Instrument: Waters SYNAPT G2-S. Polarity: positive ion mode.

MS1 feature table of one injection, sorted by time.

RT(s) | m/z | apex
694 | 741.4591 | 2.0e3
694 | 689.4428 | 1.7e3
694 | 738.2942 | 1.6e3
694 | 679.9226 | 1.6e3
694 | 723.7892 | 1.5e3
694 | 707.8551 | 1.4e3
694 | 664.9189 | 1.4e3
694 | 833.5274 | 1.3e3
698 | 731.4496 | 2.0e3
698 | 648.4061 | 1.6e3
698 | 762.4756 | 1.4e3
698 | 711.6456 | 1.2e3
701 | 747.4818 | 2.0e3
701 | 738.2568 | 2.0e3
701 | 716.2719 | 1.6e3
701 | 769.9933 | 1.2e3
706 | 707.4447 | 2.0e3
706 | 720.6505 | 1.6e3
706 | 717.2954 | 1.2e3
710 | 784.5035 | 2.1e3
710 | 759.4711 | 1.9e3
710 | 772.4736 | 1.5e3
710 | 679.4288 | 1.3e3
714 | 773.4983 | 1.5e3
714 | 783.4944 | 1.2e3
718 | 735.1350 | 1.3e3
718 | 701.6024 | 9.5e2
723 | 766.4848 | 2.1e3
723 | 754.4750 | 1.5e3
723 | 699.4471 | 1.5e3
723 | 837.5329 | 1.1e3
723 | 740.9684 | 9.3e2
726 | 725.4588 | 1.7e3
726 | 261.1092 | 9.6e2
730 | 714.4475 | 1.7e3
730 | 831.5223 | 8.3e2
735 | 786.4977 | 1.3e3
738 | 702.4449 | 1.2e3
738 | 729.4717 | 1.1e3
743 | 783.5048 | 1.5e3
743 | 689.4283 | 1.3e3
743 | 765.1601 | 9.5e2
747 | 745.4756 | 1.9e3
747 | 747.4657 | 1.4e3
747 | 751.4843 | 1.3e3
747 | 790.5008 | 1.3e3
747 | 695.4397 | 1.2e3
747 | 796.5194 | 9.1e2
751 | 728.4509 | 1.6e3
751 | 799.5088 | 1.6e3
751 | 756.4792 | 1.5e3
751 | 733.4562 | 1.4e3
751 | 718.4613 | 1.3e3
751 | 810.6015 | 1.3e3
751 | 776.4871 | 1.2e3
751 | 763.4815 | 1.2e3
751 | 806.5136 | 9.4e2
751 | 709.4612 | 9.0e2
755 | 772.4866 | 1.4e3
755 | 720.7798 | 1.0e3
758 | 691.4347 | 1.3e3
758 | 740.4546 | 1.3e3
758 | 738.4544 | 1.2e3
758 | 279.0927 | 1.1e3
763 | 780.5507 | 2.0e3
763 | 728.4728 | 7.6e2
767 | 273.0934 | 1.1e3
767 | 828.5269 | 1.1e3
772 | 709.4493 | 1.4e3
772 | 123.0916 | 1.4e3
775 | 780.5420 | 1.4e3
780 | 125.1074 | 1.2e3
780 | 729.9642 | 9.8e2
780 | 766.4965 | 9.3e2
780 | 137.1073 | 7.3e2
783 | 171.1491 | 1.3e3
783 | 138.1027 | 1.1e3
795 | 273.1664 | 1.6e3
800 | 785.4853 | 1.9e3
800 | 753.4802 | 1.6e3
804 | 832.5822 | 2.1e3
804 | 767.4761 | 1.9e3
804 | 783.4809 | 1.9e3
804 | 709.4325 | 1.7e3
813 | 138.9711 | 2.1e3
813 | 130.9575 | 1.7e3
813 | 784.5960 | 1.6e3
821 | 215.8888 | 1.7e3
821 | 273.8565 | 1.0e3
821 | 197.8930 | 1.0e3
821 | 179.0639 | 5.2e2
824 | 197.9168 | 2.1e3
824 | 217.8596 | 1.8e3
824 | 196.8859 | 1.1e3
824 | 239.8875 | 9.1e2
824 | 229.8590 | 7.4e2
824 | 154.9903 | 6.9e2
824 | 136.9310 | 6.5e2
824 | 219.1045 | 3.2e2
829 | 133.9275 | 1.9e3
829 | 293.8553 | 7.5e2
829 | 104.9578 | 4.6e2
833 | 295.8365 | 8.7e2
833 | 408.7841 | 4.7e2
833 | 192.9388 | 4.5e2
833 | 220.1114 | 4.3e2
833 | 151.9451 | 4.1e2
833 | 189.9465 | 3.9e2
833 | 370.8342 | 3.6e2
833 | 224.9080 | 3.6e2
833 | 160.9493 | 3.6e2
833 | 177.1279 | 2.3e2
837 | 131.9506 | 1.7e3
837 | 135.9924 | 1.4e3
837 | 303.8829 | 1.2e3
837 | 201.8873 | 1.2e3
837 | 219.8974 | 7.6e2
837 | 145.9300 | 6.2e2
837 | 196.4101 | 4.5e2
837 | 232.8674 | 4.1e2
837 | 201.4019 | 3.6e2
837 | 305.8613 | 3.1e2
837 | 217.8930 | 2.9e2
837 | 157.8972 | 2.5e2
841 | 234.8619 | 1.8e3
841 | 412.7608 | 8.5e2
841 | 453.7828 | 7.4e2
841 | 173.8694 | 6.1e2
841 | 128.9713 | 6.1e2
841 | 240.3917 | 6.0e2
841 | 136.4620 | 5.5e2
841 | 278.3413 | 4.8e2
841 | 171.4192 | 4.1e2
841 | 347.8145 | 4.1e2
841 | 235.8703 | 3.8e2
841 | 169.9092 | 3.5e2
841 | 257.8785 | 3.4e2
841 | 182.9312 | 2.9e2
841 | 204.9489 | 2.9e2
841 | 277.8692 | 2.8e2
841 | 115.9400 | 2.8e2
841 | 180.9179 | 2.5e2
841 | 335.8569 | 2.3e2
841 | 318.7936 | 2.2e2
841 | 378.7831 | 2.2e2
844 | 307.8599 | 2.1e3
844 | 258.8858 | 1.9e3
844 | 196.9123 | 1.9e3
844 | 411.7544 | 1.3e3
844 | 172.8617 | 1.3e3
844 | 209.9430 | 1.0e3
844 | 250.9557 | 8.0e2
844 | 408.7886 | 5.7e2
844 | 180.4234 | 4.8e2
844 | 216.9324 | 4.4e2
844 | 210.4083 | 4.2e2
844 | 396.7903 | 3.7e2
844 | 276.8896 | 3.7e2
844 | 229.8834 | 3.5e2
844 | 193.9360 | 3.0e2
844 | 189.8672 | 2.4e2
844 | 333.8225 | 2.4e2
844 | 152.9802 | 1.9e2
849 | 197.9131 | 8.7e2
849 | 248.9009 | 4.3e2
849 | 187.4041 | 3.7e2
849 | 140.9709 | 2.9e2
849 | 277.8861 | 2.8e2
853 | 263.8704 | 4.9e2
853 | 325.8687 | 3.7e2
853 | 192.9187 | 3.1e2
853 | 220.9299 | 3.1e2
853 | 227.9368 | 2.7e2
853 | 193.1328 | 2.5e2
853 | 147.9120 | 2.4e2
853 | 132.9036 | 2.3e2
853 | 489.7337 | 2.1e2
857 | 159.9560 | 6.2e2
857 | 226.3925 | 4.2e2
857 | 233.8766 | 3.8e2
857 | 258.8648 | 3.4e2
857 | 308.8593 | 3.0e2
857 | 258.8989 | 1.9e2
861 | 191.9312 | 1.3e3
861 | 210.9313 | 3.9e2
861 | 183.9236 | 3.6e2
861 | 235.8653 | 2.2e2
861 | 149.0230 | 1.6e2
865 | 273.8928 | 5.5e2
865 | 309.8438 | 4.5e2
865 | 259.8588 | 3.7e2
865 | 368.8325 | 3.3e2
865 | 357.8360 | 2.5e2
865 | 464.7420 | 2.5e2
865 | 110.0088 | 1.8e2
869 | 336.8188 | 3.4e2
872 | 219.9355 | 2.9e2
872 | 335.8215 | 2.9e2
877 | 210.9268 | 5.0e2
881 | 199.9430 | 2.8e2
881 | 363.8645 | 1.9e2
